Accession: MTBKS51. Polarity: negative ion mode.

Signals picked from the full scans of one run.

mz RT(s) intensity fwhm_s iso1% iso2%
134.893 617 2.1e1 9 - -
187.981 617 6.8e0 6 - -
135.891 618 9.5e0 3 - -
101.938 618 8.4e0 5 - -
330.966 618 4.1e0 5 - -
124.893 618 2.0e0 6 - -
102.947 619 2.8e1 31 - -
164.836 619 1.0e1 9 - -
151.875 619 9.1e0 6 - -
217.859 619 9.1e0 7 - -
160.903 619 3.0e0 5 - -
172.826 620 1.7e1 12 - -
272.792 620 6.1e0 4 - -
134.980 620 1.1e1 7 - -
199.797 621 1.8e1 4 - -
186.844 621 4.1e0 5 - -
173.869 621 1.2e1 5 - -
206.975 621 1.2e1 7 - -
136.890 622 1.5e1 7 - -
161.861 622 1.5e1 10 - -
118.991 622 9.7e0 5 - -
187.848 622 1.6e1 4 - -
187.973 622 6.1e0 4 - -
187.843 623 8.1e0 4 - -
112.983 623 9.1e0 9 - -
118.015 623 4.1e0 4 - -
128.929 623 4.1e0 3 - -
101.938 624 1.2e1 5 - -
418.966 624 8.1e0 5 - -
187.983 624 6.8e0 6 - -
217.862 624 6.1e0 4 - -
160.837 624 2.7e1 5 - -
114.938 624 1.2e1 3 - -
117.925 625 2.7e1 14 - -
170.831 625 1.9e1 5 - -
168.832 625 1.1e1 5 - -
162.838 625 2.7e1 8 - -
151.883 625 5.1e0 5 - -
195.807 626 2.8e1 14 - -
145.927 626 9.9e0 11 - -
